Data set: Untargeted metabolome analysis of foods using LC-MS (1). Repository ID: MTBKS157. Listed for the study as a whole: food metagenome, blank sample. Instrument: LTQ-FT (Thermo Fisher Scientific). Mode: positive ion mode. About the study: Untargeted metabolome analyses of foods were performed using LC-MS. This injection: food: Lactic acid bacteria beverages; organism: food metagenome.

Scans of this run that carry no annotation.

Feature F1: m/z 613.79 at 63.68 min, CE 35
[226.124, 13]
[227.153, 12]
[295.197, 27]
[311.253, 42]
[312.959, 28]
[339.809, 24]
[349.049, 26]
[362.329, 11]
[380.118, 15]
[439.395, 22]
[447.242, 24]
[477.973, 11]
[483.444, 26]
[494.561, 13]
[525.303, 37]
[526.394, 32]
[528.522, 50]
[537.547, 23]
[557.764, 17]
[567.882, 25]
[568.665, 19]
[595.544, 100]

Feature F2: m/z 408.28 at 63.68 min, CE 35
[123.024, 12]
[157.075, 11]
[204.090, 10]
[219.242, 9]
[227.100, 9]
[259.791, 8]
[262.159, 12]
[287.118, 8]
[300.788, 10]
[339.377, 11]
[341.341, 50]
[348.163, 8]
[355.422, 35]
[359.240, 29]
[362.294, 20]
[364.384, 23]
[367.849, 29]
[386.783, 14]
[389.364, 8]
[390.281, 84]
[391.327, 100]
[399.323, 13]

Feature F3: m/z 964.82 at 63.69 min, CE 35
[743.572, 20]
[867.990, 15]
[881.556, 100]
[898.495, 10]
[899.604, 26]
[901.406, 23]
[927.383, 30]
[929.016, 9]
[948.888, 24]
[951.283, 37]

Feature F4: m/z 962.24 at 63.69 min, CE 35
[685.084, 15]
[782.501, 29]
[890.858, 58]
[910.017, 19]
[926.084, 30]
[948.086, 100]

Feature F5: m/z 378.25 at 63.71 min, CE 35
[123.061, 10]
[165.197, 9]
[169.119, 15]
[177.111, 8]
[183.202, 11]
[194.897, 14]
[198.197, 9]
[201.234, 8]
[203.179, 7]
[216.747, 10]
[265.274, 9]
[287.855, 13]
[289.017, 18]
[319.246, 8]
[328.683, 9]
[329.383, 24]
[336.875, 11]
[341.663, 25]
[342.692, 60]
[343.348, 12]
[359.982, 58]
[360.768, 100]

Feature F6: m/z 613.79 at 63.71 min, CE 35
[349.148, 15]
[491.240, 25]
[498.237, 100]
[502.452, 60]
[562.489, 21]
[595.481, 71]

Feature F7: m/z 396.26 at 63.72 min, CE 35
[126.979, 6]
[137.062, 10]
[147.179, 11]
[206.952, 4]
[210.931, 5]
[227.182, 7]
[258.049, 5]
[260.073, 14]
[269.099, 8]
[292.095, 8]
[305.120, 12]
[306.327, 11]
[318.235, 24]
[320.866, 7]
[324.318, 7]
[325.310, 4]
[336.946, 4]
[351.423, 5]
[368.000, 8]
[378.285, 100]
[379.331, 20]
[384.383, 37]

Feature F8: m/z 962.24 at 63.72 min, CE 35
[419.189, 56]
[601.486, 27]
[877.147, 100]
[890.259, 38]
[918.734, 90]

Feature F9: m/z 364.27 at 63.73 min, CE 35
[151.133, 10]
[170.794, 10]
[172.954, 9]
[186.979, 18]
[192.923, 8]
[197.229, 14]
[203.142, 13]
[211.176, 10]
[223.089, 9]
[245.081, 17]
[272.115, 12]
[274.075, 19]
[303.008, 11]
[305.195, 85]
[307.149, 9]
[315.159, 24]
[328.701, 28]
[329.344, 24]
[332.976, 23]
[336.221, 12]
[345.965, 84]
[347.066, 100]

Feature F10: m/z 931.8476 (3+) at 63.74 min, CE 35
[892.877, 5]
[1163.354, 4]
[1815.761, 20]
[1938.463, 11]
[1942.156, 17]
[1949.431, 5]
[1952.552, 11]
[1955.510, 20]
[1956.617, 4]
[1958.482, 11]
[1964.830, 6]
[1967.932, 7]
[1970.375, 5]
[1971.701, 16]
[1973.721, 9]
[1974.518, 6]
[1975.565, 4]
[1976.529, 31]
[1990.928, 10]
[1991.902, 5]
[1995.576, 100]
[1998.263, 14]

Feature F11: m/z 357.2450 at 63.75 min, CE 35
[321.214, 8]
[339.258, 100]

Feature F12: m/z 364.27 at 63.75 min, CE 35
[183.074, 6]
[203.089, 5]
[241.231, 7]
[249.173, 8]
[253.145, 7]
[273.321, 23]
[274.289, 12]
[275.994, 7]
[277.313, 15]
[283.082, 8]
[286.998, 8]
[297.038, 5]
[300.851, 8]
[305.267, 9]
[313.733, 5]
[315.372, 19]
[329.057, 9]
[333.279, 5]
[335.360, 15]
[346.083, 100]
[347.129, 48]
[349.814, 13]

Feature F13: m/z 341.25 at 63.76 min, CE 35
[305.158, 6]
[323.307, 100]
[324.368, 3]

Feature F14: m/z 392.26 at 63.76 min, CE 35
[148.988, 73]
[150.118, 54]
[151.054, 9]
[167.947, 13]
[191.130, 9]
[193.033, 11]
[249.256, 11]
[260.764, 10]
[261.709, 40]
[265.045, 9]
[273.320, 15]
[280.095, 72]
[291.061, 8]
[309.220, 21]
[343.320, 39]
[356.281, 18]
[356.933, 13]
[361.171, 26]
[368.881, 10]
[374.267, 83]
[375.169, 100]
[383.070, 8]

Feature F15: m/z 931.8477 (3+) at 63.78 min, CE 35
[1866.508, 77]
[1915.495, 41]
[1932.773, 50]
[1944.984, 12]
[1948.593, 78]
[1952.384, 15]
[1956.202, 15]
[1961.608, 27]
[1962.886, 19]
[1968.417, 30]
[1969.369, 100]
[1973.775, 16]
[1974.729, 26]
[1977.816, 11]
[1978.677, 81]
[1980.377, 56]
[1985.553, 41]
[1987.876, 83]
[1990.013, 13]
[1992.667, 18]
[1993.449, 51]
[1998.847, 21]

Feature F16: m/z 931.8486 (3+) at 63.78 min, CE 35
[633.123, 6]
[892.942, 18]
[1282.293, 15]
[1333.582, 7]
[1785.887, 18]
[1828.561, 8]
[1858.042, 6]
[1873.922, 7]
[1880.497, 20]
[1934.204, 14]
[1936.251, 42]
[1937.969, 10]
[1940.666, 8]
[1942.502, 15]
[1950.431, 9]
[1961.636, 19]
[1967.503, 28]
[1978.822, 25]
[1979.447, 100]
[1986.617, 12]
[1990.964, 12]
[1999.930, 6]

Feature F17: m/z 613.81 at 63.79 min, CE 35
[196.774, 21]
[297.346, 32]
[307.193, 31]
[328.315, 49]
[343.032, 24]
[352.089, 16]
[401.484, 33]
[413.459, 45]
[443.307, 69]
[457.412, 59]
[467.691, 16]
[482.314, 80]
[509.280, 17]
[511.471, 100]
[514.451, 35]
[516.209, 40]
[521.360, 24]
[528.220, 93]
[550.455, 38]
[574.892, 48]
[595.530, 74]
[596.327, 69]

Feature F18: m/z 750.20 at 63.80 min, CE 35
[450.424, 43]
[507.033, 12]
[600.471, 16]
[699.807, 9]
[704.054, 14]
[714.885, 45]
[731.323, 100]
[732.154, 15]

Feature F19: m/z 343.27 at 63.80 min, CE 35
[307.252, 8]
[325.313, 100]

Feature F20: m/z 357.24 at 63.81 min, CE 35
[263.281, 9]
[285.097, 3]
[321.323, 6]
[338.787, 17]
[339.408, 100]

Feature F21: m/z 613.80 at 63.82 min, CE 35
[222.199, 15]
[330.004, 46]
[411.221, 23]
[433.328, 50]
[441.087, 24]
[442.318, 18]
[457.750, 28]
[470.423, 19]
[488.088, 16]
[489.414, 31]
[492.862, 16]
[506.829, 15]
[507.485, 19]
[508.932, 29]
[538.559, 24]
[567.509, 20]
[569.250, 56]
[575.626, 19]
[583.227, 15]
[586.401, 33]
[595.544, 100]
[596.292, 23]

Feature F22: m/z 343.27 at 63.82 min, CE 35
[225.241, 4]
[253.143, 3]
[307.374, 7]
[308.092, 3]
[312.246, 3]
[325.226, 100]

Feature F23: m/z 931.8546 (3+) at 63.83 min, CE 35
[1127.507, 5]
[1281.952, 5]
[1873.592, 9]
[1875.175, 6]
[1907.139, 37]
[1909.101, 23]
[1931.669, 8]
[1932.977, 5]
[1934.333, 100]
[1948.074, 8]
[1961.222, 30]
[1963.092, 23]
[1970.221, 69]
[1974.746, 17]
[1979.331, 18]
[1982.002, 15]
[1982.822, 5]
[1986.212, 5]
[1990.859, 7]
[1992.902, 7]
[1996.550, 6]
[1999.713, 7]

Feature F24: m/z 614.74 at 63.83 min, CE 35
[192.921, 26]
[245.217, 44]
[281.083, 100]
[283.941, 69]
[298.032, 33]
[309.170, 29]
[351.080, 27]
[434.108, 75]
[443.936, 35]
[470.156, 45]
[483.216, 53]
[505.201, 25]
[528.111, 12]
[554.724, 26]
[573.358, 37]
[579.028, 73]
[583.206, 74]
[585.362, 13]
[595.613, 24]
[596.456, 29]

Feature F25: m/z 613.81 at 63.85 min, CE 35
[347.066, 21]
[351.363, 49]
[353.102, 64]
[355.095, 20]
[379.366, 24]
[395.018, 16]
[423.705, 16]
[428.342, 14]
[433.214, 77]
[455.403, 54]
[456.998, 34]
[467.272, 27]
[501.294, 27]
[519.447, 40]
[536.037, 22]
[539.679, 47]
[541.412, 48]
[552.739, 42]
[565.899, 45]
[590.261, 86]
[592.037, 52]
[601.674, 100]

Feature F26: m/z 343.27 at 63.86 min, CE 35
[252.775, 3]
[297.118, 5]
[307.240, 8]
[325.283, 100]
[326.156, 4]

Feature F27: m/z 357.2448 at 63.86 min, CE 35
[155.031, 3]
[321.339, 11]
[339.272, 100]

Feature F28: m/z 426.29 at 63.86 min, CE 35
[124.918, 11]
[196.886, 21]
[209.008, 12]
[218.098, 15]
[231.124, 13]
[232.930, 9]
[282.099, 34]
[296.214, 27]
[332.361, 39]
[339.116, 10]
[366.220, 47]
[370.410, 80]
[377.027, 100]
[380.297, 73]
[382.151, 10]
[384.662, 10]
[385.338, 12]
[391.353, 7]
[408.198, 28]

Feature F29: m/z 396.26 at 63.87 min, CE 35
[164.834, 12]
[175.070, 6]
[175.924, 11]
[242.212, 8]
[258.162, 7]
[305.972, 7]
[318.131, 20]
[323.396, 8]
[327.079, 10]
[331.678, 7]
[335.919, 9]
[344.692, 8]
[346.784, 9]
[349.907, 9]
[351.210, 11]
[354.204, 11]
[356.040, 9]
[376.294, 14]
[378.224, 100]
[379.386, 32]
[386.876, 10]
[388.409, 6]

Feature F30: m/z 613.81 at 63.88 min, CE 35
[238.119, 21]
[285.227, 22]
[300.831, 31]
[369.145, 22]
[381.162, 20]
[383.338, 28]
[414.965, 19]
[454.797, 35]
[459.253, 35]
[466.200, 19]
[479.201, 34]
[494.244, 47]
[495.599, 16]
[524.698, 15]
[533.550, 50]
[539.213, 52]
[566.914, 30]
[571.539, 17]
[574.894, 54]
[577.880, 100]
[595.211, 55]
[596.297, 67]

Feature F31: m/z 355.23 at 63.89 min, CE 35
[145.149, 10]
[189.101, 4]
[225.137, 7]
[239.123, 4]
[275.163, 3]
[309.268, 5]
[311.278, 8]
[313.727, 21]
[327.174, 3]
[336.189, 7]
[337.274, 100]

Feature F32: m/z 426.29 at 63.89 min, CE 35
[171.030, 9]
[177.074, 20]
[241.886, 8]
[300.183, 17]
[310.254, 14]
[312.963, 12]
[321.133, 18]
[323.376, 7]
[338.857, 26]
[342.149, 4]
[366.713, 8]
[381.002, 24]
[390.419, 6]
[391.031, 7]
[395.210, 8]
[396.241, 9]
[408.428, 100]
[409.086, 16]

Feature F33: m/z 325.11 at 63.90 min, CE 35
[268.156, 100]
[269.258, 26]
[307.274, 8]

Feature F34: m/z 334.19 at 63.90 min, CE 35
[100.938, 14]
[113.021, 79]
[122.886, 30]
[149.050, 41]
[153.114, 18]
[154.111, 16]
[167.072, 35]
[168.845, 32]
[189.177, 13]
[208.941, 14]
[227.197, 21]
[231.123, 32]
[271.051, 35]
[274.909, 22]
[275.875, 33]
[285.282, 36]
[287.117, 15]
[292.300, 29]
[292.969, 39]
[303.198, 23]
[315.757, 100]
[321.653, 20]

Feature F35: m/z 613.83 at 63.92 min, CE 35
[239.039, 17]
[265.298, 58]
[288.280, 20]
[351.388, 28]
[416.409, 54]
[433.314, 77]
[492.887, 91]
[496.455, 29]
[508.240, 94]
[512.106, 30]
[513.691, 76]
[531.058, 60]
[547.339, 33]
[557.219, 17]
[570.250, 55]
[572.091, 42]
[574.835, 26]
[577.456, 44]
[578.180, 18]
[581.439, 54]
[594.844, 100]
[597.140, 22]

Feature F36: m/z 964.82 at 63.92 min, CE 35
[414.327, 100]
[850.374, 70]
[947.136, 62]

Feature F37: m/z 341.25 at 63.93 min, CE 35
[107.140, 4]
[124.032, 4]
[133.083, 10]
[179.119, 3]
[187.047, 4]
[199.206, 7]
[209.131, 3]
[211.135, 4]
[224.204, 3]
[241.274, 10]
[255.180, 3]
[257.066, 4]
[271.182, 6]
[305.215, 10]
[323.277, 100]
[324.226, 13]

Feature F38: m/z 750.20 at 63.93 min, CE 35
[622.134, 14]
[632.884, 35]
[634.316, 17]
[643.467, 25]
[654.136, 9]
[660.096, 33]
[701.575, 100]

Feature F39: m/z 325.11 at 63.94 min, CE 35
[268.136, 100]
[269.218, 47]
[288.882, 6]
[307.289, 13]

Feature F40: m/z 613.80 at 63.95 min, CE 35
[281.256, 34]
[320.696, 22]
[325.243, 61]
[373.299, 100]
[431.519, 60]
[433.043, 36]
[454.402, 20]
[486.997, 22]
[489.111, 66]
[494.371, 72]
[511.664, 49]
[525.085, 26]
[541.156, 79]
[551.309, 38]
[557.120, 31]
[560.495, 34]
[566.742, 78]
[571.538, 94]
[581.874, 35]
[584.028, 23]
[590.648, 61]
[591.313, 32]

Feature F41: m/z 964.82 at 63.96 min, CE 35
[324.207, 10]
[425.426, 8]
[506.236, 10]
[627.692, 11]
[736.551, 12]
[742.976, 11]
[814.706, 4]
[902.454, 18]
[920.413, 100]
[947.192, 10]

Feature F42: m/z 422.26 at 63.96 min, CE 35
[227.217, 7]
[239.295, 10]
[247.267, 14]
[253.145, 8]
[265.262, 14]
[285.115, 17]
[293.109, 18]
[297.266, 16]
[299.171, 10]
[318.318, 12]
[327.292, 7]
[328.985, 21]
[337.284, 49]
[355.218, 17]
[359.309, 40]
[364.378, 7]
[369.162, 37]
[373.030, 33]
[379.086, 11]
[386.396, 10]
[387.027, 34]
[404.488, 100]

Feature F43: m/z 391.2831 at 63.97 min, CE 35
[122.894, 34]
[148.974, 100]
[150.197, 40]
[154.988, 29]
[168.105, 31]
[170.965, 27]
[175.212, 37]
[189.164, 45]
[258.164, 15]
[278.938, 44]
[279.897, 65]
[284.072, 16]
[285.029, 27]
[302.082, 15]
[320.068, 10]
[333.360, 13]
[343.177, 60]
[346.427, 14]
[357.238, 37]
[361.253, 14]
[374.309, 41]
[375.263, 25]

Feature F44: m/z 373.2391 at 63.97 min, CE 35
[133.145, 8]
[181.234, 6]
[183.074, 5]
[228.028, 5]
[228.975, 7]
[255.219, 5]
[269.180, 7]
[292.290, 12]
[295.163, 6]
[310.253, 4]
[324.011, 6]
[328.864, 3]
[337.301, 35]
[347.093, 3]
[355.264, 100]

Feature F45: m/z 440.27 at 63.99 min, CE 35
[143.029, 9]
[204.992, 5]
[205.960, 8]
[210.965, 9]
[232.131, 8]
[251.072, 5]
[253.314, 12]
[259.273, 7]
[278.026, 6]
[299.232, 9]
[333.413, 6]
[350.421, 13]
[353.170, 6]
[365.441, 11]
[369.138, 31]
[370.927, 6]
[399.109, 6]
[403.678, 8]
[404.795, 15]
[409.144, 11]
[422.183, 100]
[423.148, 45]

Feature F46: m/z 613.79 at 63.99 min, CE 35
[240.911, 42]
[302.024, 33]
[320.294, 6]
[337.257, 46]
[391.405, 17]
[431.327, 33]
[442.312, 15]
[464.287, 28]
[487.899, 18]
[500.471, 44]
[511.465, 18]
[523.333, 51]
[524.318, 28]
[550.971, 58]
[566.032, 18]
[572.107, 61]
[576.035, 100]
[577.359, 32]
[595.105, 83]
[595.735, 24]
[596.394, 56]

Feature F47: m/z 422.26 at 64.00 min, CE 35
[171.219, 17]
[227.255, 49]
[246.924, 23]
[269.251, 18]
[275.160, 17]
[278.986, 18]
[285.097, 40]
[289.318, 17]
[309.201, 19]
[323.199, 23]
[337.406, 96]
[339.301, 25]
[355.310, 62]
[362.300, 22]
[373.181, 76]
[376.994, 54]
[380.713, 41]
[386.240, 30]
[387.027, 100]
[390.838, 31]
[404.228, 55]
[405.140, 45]

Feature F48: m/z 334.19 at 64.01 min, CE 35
[96.891, 14]
[114.874, 11]
[149.143, 20]
[165.916, 17]
[166.997, 60]
[169.061, 10]
[171.053, 48]
[183.036, 14]
[188.114, 14]
[209.260, 26]
[212.917, 15]
[244.285, 14]
[254.856, 14]
[285.068, 80]
[288.695, 26]
[298.362, 17]
[299.152, 37]
[303.122, 37]
[306.312, 16]
[313.142, 14]
[315.951, 65]
[316.860, 100]

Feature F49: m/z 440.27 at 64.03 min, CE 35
[138.855, 8]
[166.122, 10]
[207.172, 16]
[227.129, 7]
[241.085, 29]
[244.234, 14]
[249.189, 7]
[252.180, 11]
[260.805, 6]
[286.319, 21]
[300.376, 8]
[352.258, 7]
[353.302, 20]
[360.021, 9]
[365.360, 5]
[380.244, 7]
[386.784, 16]
[394.191, 11]
[404.047, 18]
[405.036, 25]
[416.845, 10]
[422.287, 100]

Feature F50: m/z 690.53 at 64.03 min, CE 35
[309.207, 35]
[401.755, 21]
[431.517, 35]
[458.142, 31]
[497.200, 35]
[553.380, 100]
[655.355, 21]
[687.056, 26]

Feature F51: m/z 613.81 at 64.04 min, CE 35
[180.806, 23]
[231.215, 10]
[313.868, 44]
[417.413, 26]
[431.203, 74]
[441.251, 69]
[454.391, 12]
[505.963, 33]
[507.234, 30]
[539.574, 21]
[549.173, 24]
[550.081, 31]
[567.425, 18]
[569.392, 6]
[572.284, 11]
[577.400, 32]
[578.099, 29]
[584.521, 19]
[595.226, 100]
[595.920, 75]
[596.621, 44]
[601.050, 10]

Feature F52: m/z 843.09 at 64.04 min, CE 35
[446.196, 13]
[627.876, 53]
[662.442, 25]
[700.258, 84]
[761.376, 100]

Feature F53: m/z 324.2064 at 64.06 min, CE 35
[268.153, 100]

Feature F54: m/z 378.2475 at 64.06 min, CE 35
[137.059, 5]
[152.965, 6]
[157.207, 3]
[169.093, 10]
[174.981, 16]
[178.959, 4]
[185.183, 10]
[188.102, 4]
[211.240, 8]
[265.289, 6]
[278.844, 5]
[289.005, 22]
[291.070, 4]
[297.146, 8]
[309.327, 3]
[315.075, 5]
[329.282, 18]
[342.058, 4]
[342.991, 51]
[360.117, 100]
[361.096, 56]
[369.105, 16]

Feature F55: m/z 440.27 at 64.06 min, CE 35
[179.105, 30]
[181.130, 13]
[193.027, 7]
[211.088, 16]
[212.818, 4]
[259.169, 9]
[281.143, 21]
[294.338, 17]
[295.133, 39]
[332.266, 21]
[353.336, 16]
[365.085, 10]
[371.128, 7]
[386.720, 100]
[391.467, 18]
[394.323, 10]
[399.037, 13]
[405.482, 19]
[409.435, 8]
[422.296, 39]
[423.084, 21]

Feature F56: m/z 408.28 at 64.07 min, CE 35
[135.091, 58]
[141.119, 42]
[170.930, 20]
[306.254, 17]
[309.141, 54]
[318.665, 68]
[327.312, 19]
[341.341, 100]
[357.111, 23]
[370.071, 26]
[390.734, 30]
[391.392, 56]

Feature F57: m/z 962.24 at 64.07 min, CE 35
[916.904, 52]
[926.536, 100]
[928.456, 43]
[944.258, 68]

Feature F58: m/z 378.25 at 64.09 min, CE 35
[112.967, 16]
[120.914, 19]
[128.841, 10]
[140.927, 17]
[152.973, 29]
[161.113, 22]
[165.135, 14]
[169.045, 11]
[215.130, 16]
[216.782, 10]
[227.239, 10]
[235.155, 11]
[243.198, 15]
[289.345, 37]
[301.210, 15]
[304.077, 17]
[309.235, 11]
[342.123, 16]
[342.780, 65]
[359.847, 97]
[360.882, 100]
[370.189, 18]

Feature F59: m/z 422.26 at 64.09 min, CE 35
[151.872, 19]
[177.085, 34]
[199.207, 22]
[217.041, 27]
[239.197, 15]
[257.237, 27]
[263.144, 14]
[265.310, 26]
[272.138, 35]
[293.161, 26]
[330.187, 13]
[333.198, 28]
[337.031, 33]
[355.006, 96]
[369.230, 43]
[373.123, 53]
[386.234, 52]
[387.124, 37]
[390.794, 26]
[404.266, 100]
[405.243, 61]
[407.989, 33]

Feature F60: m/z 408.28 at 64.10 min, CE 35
[183.167, 21]
[189.203, 7]
[209.929, 9]
[213.079, 13]
[229.243, 12]
[277.078, 6]
[286.015, 14]
[311.148, 8]
[318.327, 6]
[323.256, 10]
[332.708, 7]
[337.234, 37]
[346.258, 25]
[349.003, 12]
[355.168, 7]
[358.979, 37]
[362.158, 14]
[363.328, 7]
[377.176, 11]
[390.296, 85]
[391.324, 100]
[399.159, 19]
